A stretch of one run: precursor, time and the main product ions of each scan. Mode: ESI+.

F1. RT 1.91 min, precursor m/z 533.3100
peakList:
  343.2424: 16.9
  403.2230: 30.9
  415.7560: 15.3
  435.2495: 21.7
  445.2942: 34.0
  473.1885: 36.9
  473.9762: 31.2
  475.0463: 57.6
  487.4085: 18.8
  497.4725: 17.2
  498.4251: 38.0
  515.2357: 100.0
  516.2708: 72.6
  525.0266: 86.3

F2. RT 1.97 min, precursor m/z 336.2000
peakList:
  97.0650: 78.3
  101.0593: 52.7
  115.0760: 48.6
  122.1004: 34.0
  123.0807: 52.1
  138.0912: 70.2
  164.1068: 60.7
  204.1370: 44.4
  208.8671: 32.8
  211.2011: 32.1
  248.1366: 48.3
  278.1465: 40.2
  318.2103: 100.0
  318.6662: 33.3

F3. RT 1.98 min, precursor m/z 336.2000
peakList:
  115.1370: 12.4
  123.0338: 13.1
  137.1016: 5.3
  206.1746: 9.2
  222.2384: 11.0
  248.2049: 5.4
  259.2196: 5.3
  275.2483: 8.9
  276.2311: 7.5
  290.3200: 13.2
  292.3195: 5.9
  301.2513: 7.4
  318.2847: 100.0
  319.2410: 29.3

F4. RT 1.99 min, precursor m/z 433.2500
peakList:
  303.2845: 7.1
  322.9689: 8.8
  345.3077: 8.6
  357.2670: 7.3
  373.2210: 16.9
  375.1743: 9.0
  382.2965: 7.6
  387.2771: 9.0
  388.2205: 7.4
  389.3371: 7.2
  397.3734: 17.6
  398.3645: 16.4
  415.3371: 96.3
  416.2623: 100.0

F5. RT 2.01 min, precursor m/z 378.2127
peakList:
  97.1190: 24.1
  99.1098: 33.0
  101.0419: 14.0
  111.1226: 9.0
  113.1260: 27.2
  115.1044: 23.2
  123.0658: 16.9
  141.1600: 18.1
  157.0743: 20.6
  248.1985: 31.6
  343.1830: 13.9
  360.2902: 39.1
  361.2781: 47.3
  378.2162: 100.0

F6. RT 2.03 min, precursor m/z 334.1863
peakList:
  99.0684: 16.2
  101.0762: 31.3
  109.0557: 19.8
  113.0371: 19.3
  115.1405: 31.2
  149.1565: 15.0
  157.1580: 23.9
  167.1456: 18.1
  169.1561: 27.7
  171.0857: 33.4
  215.1442: 13.3
  299.2462: 29.5
  316.1931: 62.5
  317.1698: 100.0

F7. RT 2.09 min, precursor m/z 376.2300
peakList:
  97.1182: 13.9
  99.0391: 35.1
  109.0646: 5.7
  111.0395: 7.0
  113.0781: 9.8
  115.1413: 7.8
  123.0575: 6.2
  157.0553: 56.1
  169.1576: 8.6
  299.1092: 9.9
  330.9612: 79.8
  341.1911: 36.3
  358.3178: 23.4
  359.1592: 100.0

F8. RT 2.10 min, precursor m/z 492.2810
peakList:
  111.1331: 19.3
  123.0335: 25.4
  141.1369: 9.3
  157.0585: 18.1
  171.1078: 11.3
  345.0463: 10.1
  362.3081: 49.4
  415.2236: 10.7
  432.3069: 23.7
  439.2195: 10.7
  457.1885: 42.4
  473.4580: 12.0
  474.4178: 70.6
  475.2307: 100.0

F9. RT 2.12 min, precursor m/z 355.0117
peakList:
  239.0486: 8.6
  247.1737: 8.9
  265.0526: 5.0
  267.1804: 6.0
  293.0869: 34.4
  295.0894: 56.2
  297.2198: 5.9
  309.0075: 95.6
  311.1553: 11.4
  337.0076: 100.0
  337.7748: 8.1

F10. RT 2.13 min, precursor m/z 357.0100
peakList:
  143.0818: 1.6
  240.9978: 0.9
  247.0930: 11.5
  248.0970: 0.8
  252.9980: 2.2
  267.0138: 2.9
  295.0090: 1.8
  295.9944: 1.0
  296.9877: 17.8
  310.0098: 1.2
  311.0033: 16.1
  313.0195: 1.3
  338.9982: 1.7
  357.0094: 100.0

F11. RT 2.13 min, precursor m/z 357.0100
peakList:
  113.0531: 5.8
  169.1870: 5.2
  241.1370: 9.4
  247.2142: 9.9
  253.1734: 6.7
  269.0973: 6.3
  294.8886: 30.0
  296.1860: 9.2
  296.9810: 41.3
  310.9755: 100.0
  313.0346: 9.5
  321.1817: 6.1
  338.9983: 85.7
  339.8885: 10.5

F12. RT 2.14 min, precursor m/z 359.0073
peakList:
  197.0470: 7.0
  229.1538: 6.3
  247.1617: 10.2
  271.1793: 8.2
  296.0323: 10.0
  297.0148: 20.7
  298.9521: 49.4
  312.1186: 8.9
  313.0086: 100.0
  313.9727: 7.6
  315.0666: 7.6
  340.3257: 20.1
  341.1631: 77.6
  342.1974: 13.9

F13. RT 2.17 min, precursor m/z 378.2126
peakList:
  97.0535: 47.2
  98.9799: 63.9
  113.0882: 41.2
  115.1067: 39.5
  123.1431: 31.0
  137.1189: 16.9
  141.0815: 25.0
  157.1179: 37.2
  248.2062: 29.4
  332.0819: 28.5
  332.9730: 100.0
  343.2303: 19.6
  360.1909: 59.9
  361.1582: 61.0

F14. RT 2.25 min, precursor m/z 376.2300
peakList:
  97.0924: 10.4
  99.0534: 30.0
  109.0753: 4.4
  113.0792: 7.8
  115.0727: 5.6
  123.0524: 6.0
  157.0461: 40.0
  169.1726: 7.4
  299.1726: 8.1
  313.1891: 4.7
  331.0093: 23.7
  341.1348: 35.4
  358.1467: 21.3
  359.1513: 100.0

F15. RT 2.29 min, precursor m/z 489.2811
peakList:
  255.1796: 6.9
  359.2117: 12.5
  368.0241: 7.2
  369.3308: 7.3
  401.1822: 8.3
  429.1846: 11.4
  431.2029: 12.4
  443.4391: 11.8
  453.1760: 9.8
  454.1783: 13.0
  470.7038: 9.7
  471.3105: 56.3
  472.2551: 62.8
  480.7858: 100.0

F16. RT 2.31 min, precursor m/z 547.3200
peakList:
  417.2891: 17.0
  459.2626: 5.6
  484.4082: 5.9
  487.3286: 11.5
  489.2924: 7.1
  501.2571: 5.0
  503.3650: 8.6
  511.3323: 7.9
  512.3315: 13.8
  528.4393: 5.5
  529.3069: 72.8
  530.2379: 65.9
  538.7735: 13.2
  547.3232: 100.0

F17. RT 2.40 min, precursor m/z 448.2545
peakList:
  97.0850: 14.0
  99.0996: 14.0
  109.0571: 11.5
  113.0398: 12.3
  115.1520: 14.0
  123.1407: 16.9
  141.0979: 14.2
  157.0878: 15.5
  169.1320: 33.7
  318.1174: 39.2
  413.3320: 25.2
  429.4020: 11.2
  430.3852: 38.0
  431.2041: 100.0

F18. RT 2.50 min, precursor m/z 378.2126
peakList:
  99.1340: 94.9
  101.1122: 36.9
  111.1212: 35.5
  113.1022: 53.4
  115.1437: 57.9
  123.1022: 41.8
  131.0071: 21.4
  141.1603: 49.4
  142.0966: 28.5
  157.1648: 31.2
  248.2272: 57.9
  343.1803: 23.8
  360.3032: 100.0
  361.2685: 75.0

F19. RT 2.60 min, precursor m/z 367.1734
peakList:
  121.0625: 6.1
  123.0417: 34.6
  137.0575: 11.6
  165.0527: 5.5
  181.0839: 7.3
  193.0838: 9.5
  209.0790: 7.5
  237.1102: 26.0
  253.1048: 8.6
  265.1416: 5.4
  279.1574: 6.6
  293.1359: 7.2
  307.1525: 6.4
  367.1767: 100.0

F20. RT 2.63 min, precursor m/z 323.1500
peakList:
  123.0417: 6.3
  137.0576: 2.4
  165.0523: 1.1
  193.0838: 5.6
  209.0787: 14.4
  223.0943: 3.0
  235.0947: 1.3
  235.1309: 2.2
  262.8984: 4.5
  263.1258: 10.2
  280.9090: 2.0
  305.1362: 1.3
  305.1732: 1.5
  323.1474: 100.0

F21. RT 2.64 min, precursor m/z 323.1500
peakList:
  123.0332: 23.8
  137.0293: 17.7
  175.0613: 14.3
  193.0377: 48.6
  209.0666: 62.2
  223.0400: 27.8
  235.1084: 29.2
  249.1129: 16.5
  251.1885: 12.5
  263.0707: 100.0
  265.1089: 24.5
  277.1715: 15.3
  287.1377: 9.8
  305.1580: 68.7

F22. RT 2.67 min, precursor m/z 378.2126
peakList:
  97.0750: 24.0
  99.0222: 27.7
  111.1166: 25.4
  113.0640: 32.3
  115.1518: 41.4
  123.1376: 18.3
  141.0508: 19.3
  157.1026: 38.2
  248.1609: 31.8
  290.2040: 31.0
  297.0457: 24.3
  318.2870: 27.7
  360.3077: 42.6
  361.1394: 100.0

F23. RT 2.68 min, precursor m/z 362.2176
peakList:
  99.1124: 14.4
  101.0866: 10.4
  113.0554: 13.9
  123.0261: 7.8
  157.0935: 12.9
  181.1075: 8.7
  275.1667: 6.5
  280.2289: 12.0
  281.0229: 70.7
  302.2321: 13.2
  303.1458: 10.4
  327.1636: 9.8
  344.2913: 29.6
  345.1806: 100.0

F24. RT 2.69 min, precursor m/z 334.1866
peakList:
  97.1269: 31.6
  101.1380: 38.0
  109.0546: 18.8
  123.1490: 21.3
  169.1310: 24.6
  171.0732: 35.7
  215.0144: 28.7
  252.1108: 20.2
  274.1242: 43.4
  275.2148: 30.2
  276.0981: 19.2
  299.1122: 19.3
  316.2182: 79.9
  317.1538: 100.0

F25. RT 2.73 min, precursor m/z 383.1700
peakList:
  123.0507: 35.3
  137.0319: 41.0
  179.0739: 18.3
  181.1002: 17.9
  209.0904: 18.4
  251.1065: 23.4
  253.1517: 100.0
  269.1772: 16.9
  281.0943: 23.8
  295.1554: 56.4
  301.1313: 75.8
  309.1127: 30.6
  323.1150: 43.9
  365.3351: 70.9

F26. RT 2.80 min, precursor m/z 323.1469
peakList:
  123.0989: 9.5
  137.0903: 4.0
  175.0965: 3.9
  193.0617: 11.5
  209.0215: 15.7
  223.0779: 7.0
  235.1789: 9.9
  249.1859: 4.1
  263.0514: 30.7
  265.1690: 6.5
  277.3082: 5.3
  287.2076: 3.9
  305.1217: 32.6
  323.1507: 100.0

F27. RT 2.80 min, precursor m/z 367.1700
peakList:
  123.0417: 19.4
  137.0575: 7.4
  179.0680: 3.3
  181.0839: 3.9
  193.0837: 6.8
  203.0294: 3.6
  209.0789: 4.2
  223.0940: 3.5
  237.1101: 13.5
  253.1042: 6.3
  265.1418: 5.0
  279.1570: 4.9
  307.1519: 6.9
  367.1749: 100.0

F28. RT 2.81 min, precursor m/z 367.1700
peakList:
  123.0219: 37.3
  137.0328: 28.8
  179.1717: 18.8
  193.1080: 19.2
  237.0905: 100.0
  253.1450: 34.8
  265.1147: 20.3
  267.2208: 20.6
  279.1805: 31.5
  285.0472: 34.0
  293.0889: 30.7
  307.1521: 75.3
  309.1556: 20.8
  349.2614: 79.0

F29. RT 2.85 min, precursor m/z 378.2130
peakList:
  97.0641: 45.2
  99.1019: 48.9
  101.0042: 32.7
  111.1058: 36.7
  113.0974: 34.1
  115.0405: 48.3
  123.1264: 28.0
  141.1365: 31.9
  142.0844: 17.8
  157.1406: 37.7
  248.1870: 25.5
  317.9289: 19.8
  360.2302: 68.3
  361.2457: 100.0

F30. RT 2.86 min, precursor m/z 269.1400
peakList:
  123.0896: 25.5
  169.1565: 14.2
  181.1149: 26.8
  186.9897: 48.0
  191.1687: 8.9
  195.1039: 7.7
  209.1436: 17.6
  211.0909: 9.9
  223.2771: 17.3
  227.1779: 10.1
  233.2071: 24.4
  241.2286: 6.7
  251.1825: 100.0
  251.8274: 6.3

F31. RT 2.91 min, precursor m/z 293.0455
peakList:
  123.0983: 16.6
  163.1486: 6.4
  165.0166: 8.5
  179.1179: 7.3
  205.2029: 20.0
  217.1605: 6.2
  233.1930: 25.5
  235.0913: 19.6
  247.1583: 13.6
  249.1421: 6.3
  251.2014: 12.0
  257.2549: 20.2
  275.1917: 100.0
  276.1779: 7.7

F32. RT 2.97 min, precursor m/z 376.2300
peakList:
  97.1270: 8.5
  99.0249: 27.3
  111.0357: 6.2
  113.0994: 7.3
  115.0243: 7.3
  139.0229: 4.9
  141.0968: 4.6
  157.0056: 42.2
  169.1487: 6.3
  299.1631: 6.9
  331.2402: 5.1
  341.0994: 37.2
  358.3448: 28.4
  359.1544: 100.0

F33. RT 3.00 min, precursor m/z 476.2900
peakList:
  111.0717: 3.3
  113.0300: 6.5
  123.1130: 6.5
  157.1155: 7.6
  181.0859: 4.3
  329.1529: 3.4
  346.1827: 9.8
  399.1944: 8.5
  401.2482: 4.1
  416.2541: 6.6
  441.1440: 18.9
  457.5021: 5.3
  458.3433: 12.9
  459.2434: 100.0

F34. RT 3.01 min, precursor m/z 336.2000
peakList:
  115.1215: 7.7
  123.1316: 6.8
  157.0253: 6.7
  164.1789: 6.8
  222.2243: 7.2
  248.2967: 6.4
  273.2335: 7.0
  274.1146: 6.3
  277.2553: 17.7
  285.3214: 6.8
  300.2420: 10.5
  301.1771: 10.2
  318.2214: 100.0
  319.2655: 33.5

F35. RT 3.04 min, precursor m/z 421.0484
peakList:
  169.0654: 1.0
  201.0375: 1.9
  262.0813: 69.3
  278.0764: 6.3
  310.0486: 11.7
  421.0486: 100.0

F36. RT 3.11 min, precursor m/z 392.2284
peakList:
  97.0502: 21.0
  99.0698: 26.3
  111.0642: 11.7
  113.1138: 26.3
  115.0345: 15.4
  123.0798: 13.8
  127.0317: 11.8
  157.1060: 26.5
  169.1122: 11.3
  332.2053: 16.3
  337.0437: 48.4
  357.2349: 37.5
  374.2683: 79.4
  375.1767: 100.0

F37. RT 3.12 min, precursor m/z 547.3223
peakList:
  209.1482: 6.1
  357.2153: 5.7
  415.2888: 6.2
  417.3588: 12.4
  459.3419: 6.1
  473.3167: 5.6
  487.3169: 11.8
  489.3189: 7.9
  503.3626: 6.4
  512.3068: 8.9
  528.8133: 11.9
  529.4331: 27.6
  530.3393: 32.0
  547.3246: 100.0

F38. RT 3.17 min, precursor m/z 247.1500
peakList:
  113.0938: 23.3
  124.1667: 9.0
  131.1156: 16.9
  135.1402: 8.4
  173.1183: 14.3
  187.2080: 10.9
  189.1764: 29.3
  191.2310: 10.4
  201.1305: 15.5
  203.1371: 10.6
  205.2278: 20.2
  219.2473: 20.6
  229.1485: 100.0
  230.1815: 10.1

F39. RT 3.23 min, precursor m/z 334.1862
peakList:
  101.0874: 31.8
  109.1368: 17.1
  113.0857: 19.2
  115.1094: 20.1
  123.1625: 15.0
  149.1535: 13.2
  157.1287: 18.1
  167.0832: 13.0
  169.1038: 27.0
  171.1277: 41.1
  290.3494: 10.3
  299.2119: 16.3
  316.2960: 47.1
  317.1515: 100.0

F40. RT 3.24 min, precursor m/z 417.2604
peakList:
  113.1016: 6.0
  123.1166: 7.2
  137.0853: 3.7
  139.1705: 3.5
  141.1255: 4.4
  157.1278: 5.7
  169.1449: 3.8
  341.3069: 13.2
  355.2228: 5.5
  358.1730: 8.0
  373.3241: 6.6
  383.1518: 26.4
  400.3654: 20.1
  401.2099: 100.0

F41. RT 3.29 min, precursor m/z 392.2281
peakList:
  97.1253: 15.4
  99.0182: 21.0
  101.1073: 8.9
  111.1351: 7.7
  113.0101: 17.9
  115.0516: 9.4
  127.1070: 8.2
  157.0483: 17.6
  262.2237: 7.8
  329.3000: 8.5
  356.3683: 10.4
  357.2102: 25.8
  374.2580: 65.6
  375.1522: 100.0

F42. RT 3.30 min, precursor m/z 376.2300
peakList:
  97.0984: 10.5
  99.0508: 32.1
  110.9654: 9.3
  113.0079: 10.1
  123.0254: 7.1
  141.1109: 5.3
  157.1231: 40.7
  169.1258: 8.1
  301.0072: 6.8
  313.0741: 9.2
  331.2393: 9.1
  341.1625: 39.6
  358.3253: 29.5
  359.1678: 100.0

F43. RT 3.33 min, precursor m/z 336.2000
peakList:
  95.0853: 40.8
  97.0648: 75.1
  115.0748: 32.8
  121.9079: 29.2
  123.0807: 46.8
  131.0703: 41.1
  204.1381: 72.4
  222.1500: 46.0
  263.8460: 32.8
  276.1308: 47.9
  280.9018: 34.0
  318.1723: 30.1
  318.2088: 100.0
  318.2458: 61.2

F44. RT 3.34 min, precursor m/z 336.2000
peakList:
  115.1400: 11.2
  123.1423: 10.9
  138.1227: 7.5
  171.1904: 7.4
  222.2329: 7.2
  248.2620: 10.0
  276.2516: 20.9
  277.2776: 6.9
  278.2488: 8.0
  294.2658: 6.2
  300.3657: 10.1
  301.2237: 11.2
  318.2118: 100.0
  319.2452: 46.9

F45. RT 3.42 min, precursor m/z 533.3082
peakList:
  255.1581: 12.1
  343.2035: 13.8
  403.2213: 32.2
  435.0927: 15.9
  445.2452: 12.5
  456.3506: 11.1
  473.1060: 43.2
  475.1531: 38.9
  487.3459: 11.1
  497.3333: 21.2
  498.3129: 24.6
  515.2493: 100.0
  516.2294: 74.2
  524.8592: 94.3

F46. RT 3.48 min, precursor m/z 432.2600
peakList:
  99.0603: 5.2
  111.0831: 3.4
  113.0164: 5.2
  123.0851: 4.2
  157.1321: 3.5
  171.1454: 3.6
  302.1938: 5.4
  320.9306: 3.9
  369.1889: 3.6
  381.1995: 3.8
  387.1154: 6.7
  397.2036: 15.3
  414.2598: 10.8
  415.1843: 100.0

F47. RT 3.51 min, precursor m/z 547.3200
peakList:
  417.2673: 41.0
  427.1863: 12.1
  449.0231: 11.4
  459.3259: 18.5
  470.4178: 12.2
  485.4733: 13.3
  487.2393: 30.0
  489.3828: 15.5
  503.2156: 16.2
  511.2548: 17.8
  512.2907: 31.1
  528.7018: 18.4
  529.3781: 100.0
  530.2390: 63.5

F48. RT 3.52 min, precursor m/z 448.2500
peakList:
  97.0701: 13.2
  99.0488: 13.0
  109.0401: 10.8
  113.0509: 12.3
  115.1469: 15.9
  123.0646: 11.4
  141.0723: 12.7
  157.0659: 13.9
  169.1037: 23.4
  318.2509: 29.0
  413.3376: 22.5
  429.7715: 15.7
  430.4808: 26.1
  431.2669: 100.0

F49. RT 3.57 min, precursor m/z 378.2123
peakList:
  95.0863: 16.5
  97.0538: 39.7
  99.1204: 90.7
  101.0909: 29.6
  111.1142: 22.1
  113.1541: 29.4
  115.1053: 46.5
  125.1335: 20.9
  141.1736: 36.1
  157.1329: 62.6
  248.1407: 30.5
  343.2297: 22.1
  360.2542: 100.0
  361.0707: 55.5

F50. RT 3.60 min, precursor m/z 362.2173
peakList:
  101.0813: 7.9
  111.0749: 7.8
  123.0677: 4.9
  130.9586: 4.9
  141.1679: 9.6
  157.1880: 12.5
  181.0340: 5.4
  232.2056: 8.4
  271.1937: 4.5
  302.2357: 6.3
  317.2188: 5.4
  327.2921: 7.3
  344.1512: 26.0
  345.1997: 100.0

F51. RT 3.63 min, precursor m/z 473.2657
peakList:
  267.0548: 13.7
  269.1501: 9.6
  283.0863: 12.1
  341.2172: 11.9
  343.2270: 26.3
  375.0384: 11.8
  385.1477: 19.6
  413.1240: 12.2
  415.1715: 17.3
  427.3961: 15.4
  437.2732: 20.7
  438.2716: 16.2
  455.2059: 100.0
  456.3139: 46.9

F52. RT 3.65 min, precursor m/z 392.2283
peakList:
  97.0569: 16.5
  101.0990: 8.8
  111.0422: 11.9
  113.1103: 26.0
  115.0767: 14.1
  157.0676: 29.4
  169.0598: 8.8
  171.1694: 10.1
  329.2204: 16.4
  332.3705: 11.6
  341.2696: 11.9
  357.1902: 32.0
  374.3039: 55.6
  375.1962: 100.0

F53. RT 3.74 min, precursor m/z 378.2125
peakList:
  98.9381: 73.4
  111.1427: 36.9
  112.9687: 63.7
  115.1385: 56.1
  123.1345: 31.8
  125.1427: 21.0
  141.0896: 33.7
  155.1484: 22.7
  157.0782: 45.4
  248.1574: 47.7
  318.2730: 24.9
  343.2518: 26.2
  360.3024: 100.0
  361.1952: 78.2

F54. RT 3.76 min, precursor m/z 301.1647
peakList:
  159.1215: 6.4
  171.1426: 10.4
  175.0610: 5.9
  197.0241: 6.7
  209.0701: 6.5
  213.0892: 16.8
  241.2178: 23.0
  243.2098: 9.3
  255.2057: 24.4
  259.2136: 10.7
  265.2135: 8.9
  273.2088: 6.7
  283.1519: 100.0
  284.1717: 52.0

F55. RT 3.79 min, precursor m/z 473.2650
peakList:
  255.1820: 17.3
  267.2639: 14.0
  283.2337: 12.2
  343.3202: 23.4
  385.1221: 12.3
  412.4359: 14.3
  413.2659: 11.6
  415.3022: 16.5
  417.3046: 12.0
  427.3197: 18.8
  437.4383: 24.3
  438.4126: 11.5
  455.3906: 100.0
  456.2763: 48.6

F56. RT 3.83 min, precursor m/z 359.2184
peakList:
  213.2085: 8.3
  215.2078: 11.4
  231.1912: 8.7
  253.0020: 8.6
  255.0955: 11.4
  271.1495: 26.5
  299.2528: 11.4
  301.2826: 9.5
  313.2170: 12.7
  314.1927: 9.0
  317.2977: 14.0
  323.3629: 12.0
  341.2609: 100.0
  342.2334: 39.3

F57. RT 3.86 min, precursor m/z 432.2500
peakList:
  97.0611: 3.6
  113.0085: 5.4
  115.1299: 3.1
  123.0784: 4.5
  157.0266: 3.7
  302.2369: 4.8
  355.2553: 4.4
  369.0726: 3.5
  381.2222: 3.4
  387.2795: 3.9
  397.3214: 11.8
  413.3767: 3.5
  414.4281: 12.5
  415.2376: 100.0

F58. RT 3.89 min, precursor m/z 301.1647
peakList:
  113.0213: 6.1
  127.1552: 7.0
  137.0006: 6.7
  189.1184: 4.7
  213.1343: 5.7
  240.2628: 10.0
  241.1295: 7.0
  242.9850: 10.5
  255.2415: 12.9
  269.2396: 4.9
  273.3146: 5.4
  283.1263: 32.6
  284.1886: 17.9
  301.1686: 100.0

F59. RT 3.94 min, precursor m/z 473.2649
peakList:
  209.0973: 10.8
  251.2435: 11.6
  341.3948: 14.1
  343.2869: 15.3
  375.0511: 12.1
  385.3516: 14.5
  397.2262: 11.4
  415.4532: 12.7
  437.4892: 11.8
  438.3476: 16.5
  454.3940: 17.3
  455.3737: 100.0
  456.4075: 53.6
  464.9612: 10.6

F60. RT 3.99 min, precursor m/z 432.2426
peakList:
  99.0672: 4.9
  111.1197: 3.4
  113.0492: 5.8
  127.1304: 3.4
  157.0500: 4.0
  302.2220: 5.6
  355.3013: 3.6
  369.2341: 3.3
  381.2795: 6.7
  387.3241: 3.5
  396.2675: 3.2
  397.2509: 9.1
  414.3392: 9.9
  415.2830: 100.0

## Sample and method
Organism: Homo sapiens
Mass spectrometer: LTQ Velos ETD
Method: LC-MS/MS lipidomics positive mode
Clinical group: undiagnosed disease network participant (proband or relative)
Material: blood plasma
Data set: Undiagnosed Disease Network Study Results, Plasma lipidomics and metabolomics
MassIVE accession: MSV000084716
